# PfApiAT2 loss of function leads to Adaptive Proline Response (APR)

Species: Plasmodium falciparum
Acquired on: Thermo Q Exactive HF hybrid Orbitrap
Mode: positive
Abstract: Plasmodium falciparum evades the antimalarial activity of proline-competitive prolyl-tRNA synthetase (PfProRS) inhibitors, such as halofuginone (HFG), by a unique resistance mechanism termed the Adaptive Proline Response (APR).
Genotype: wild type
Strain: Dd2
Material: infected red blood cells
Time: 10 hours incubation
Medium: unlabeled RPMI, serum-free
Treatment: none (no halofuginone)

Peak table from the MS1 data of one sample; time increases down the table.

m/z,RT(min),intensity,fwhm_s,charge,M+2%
759.896,13.89,3.1e5,1,-,-
688.773,13.90,8.0e5,3,-,-
755.349,13.90,4.7e5,5,-,-
756.686,13.90,4.5e5,3,-,-
658.436,13.90,4.2e5,2,-,-
757.754,13.90,3.7e5,1,-,-
754.897,13.90,3.7e5,11,-,-
719.476,13.90,3.7e5,3,-,-
688.912,13.90,3.7e5,3,-,-
723.379,13.90,3.5e5,3,-,-
796.049,13.90,3.4e5,5,-,-
689.544,13.90,2.6e5,3,-,-
799.524,13.90,2.6e5,2,-,-
720.809,13.90,2.5e5,3,-,-
757.048,13.90,1.6e6,4,-,-
658.785,13.90,1.2e6,1,-,-
758.548,13.90,5.1e5,4,-,-
631.126,13.90,4.8e5,3,-,-
794.997,13.90,4.5e5,5,-,-
756.299,13.90,4.5e5,2,-,-
758.299,13.90,4.2e5,4,-,-
795.366,13.90,3.6e5,6,-,-
722.105,13.90,3.4e5,3,-,-
754.352,13.90,3.1e5,2,-,-
718.424,13.90,2.7e5,3,-,-
660.998,13.90,2.4e5,2,-,-
757.598,13.91,1.2e6,2,-,-
794.518,13.91,1.0e6,1,-,-
756.595,13.91,8.0e5,3,-,-
756.447,13.91,7.5e5,2,-,-
756.998,13.91,6.8e5,3,-,-
798.261,13.91,6.2e5,3,-,-
755.197,13.91,6.0e5,1,-,-
794.840,13.91,5.9e5,2,1,-
658.567,13.91,5.8e5,3,-,-
722.287,13.91,5.5e5,2,-,-
755.097,13.91,5.1e5,2,-,-
796.737,13.91,4.5e5,11,-,-
722.144,13.91,3.5e5,2,-,-
754.095,13.91,2.9e5,2,2,-
793.629,13.91,2.7e5,2,-,-
765.301,13.91,2.4e5,2,-,-
688.545,13.91,1.9e6,6,-,-
793.269,13.91,3.0e5,2,-,-
797.630,13.91,2.9e5,6,-,-
756.545,13.92,9.7e5,4,-,-
658.654,13.92,9.5e5,3,-,-
794.569,13.92,6.2e5,1,1,-
658.479,13.92,6.1e5,5,-,-
795.160,13.92,3.6e5,3,-,-
687.956,13.92,3.3e5,3,-,-
686.679,13.92,2.9e5,2,-,-
720.523,13.92,9.3e5,3,-,-
688.272,13.92,5.9e5,1,-,-
658.871,13.92,4.5e5,4,-,-
722.475,13.92,4.1e5,3,-,-
720.238,13.92,2.9e5,5,-,-
794.214,13.92,7.3e5,6,-,-
720.377,13.92,3.7e5,8,3,-
718.568,13.92,3.4e5,4,-,-
794.367,13.93,1.1e6,5,-,-
796.418,13.93,7.5e5,2,-,-
799.208,13.93,6.3e5,2,-,-
756.733,13.93,6.1e5,2,-,-
794.733,13.93,5.6e5,3,-,-
793.212,13.93,4.6e5,3,-,-
754.494,13.93,4.5e5,6,-,-
756.247,13.93,4.4e5,2,-,-
686.592,13.93,3.3e5,2,-,-
757.799,13.93,3.2e5,2,-,-
718.516,13.93,2.7e5,2,-,-
795.633,13.93,2.5e5,2,-,-
765.354,13.93,2.4e5,2,-,-
719.424,13.93,2.4e5,1,-,-
721.524,13.93,1.3e6,9,-,-
757.698,13.93,6.9e5,2,-,-
754.796,13.93,4.3e5,2,-,-
687.682,13.93,3.2e5,4,-,-
754.647,13.93,3.1e5,3,-,-
718.332,13.93,2.5e5,2,-,-
796.840,13.94,1.2e6,9,-,-
796.788,13.94,9.1e5,4,-,-
721.619,13.94,7.0e5,2,-,-
798.207,13.94,5.8e5,1,-,-
798.420,13.94,5.8e5,3,-,-
631.251,13.94,5.0e5,2,-,-
755.197,13.94,4.7e5,4,-,-
685.818,13.94,4.0e5,3,-,-
793.315,13.94,3.6e5,2,-,-
755.545,13.94,2.7e5,2,-,-
756.639,13.94,7.9e5,6,-,-
658.610,13.94,7.7e5,2,-,-
793.997,13.94,6.0e5,3,-,-
753.549,13.94,3.5e5,2,-,-
792.211,13.94,3.2e5,5,-,-
794.101,13.94,3.1e5,2,-,-
688.955,13.94,2.8e5,2,-,-
796.577,13.94,2.4e5,2,-,-
721.094,13.95,1.6e6,6,-,-
688.454,13.95,1.6e6,6,-,-
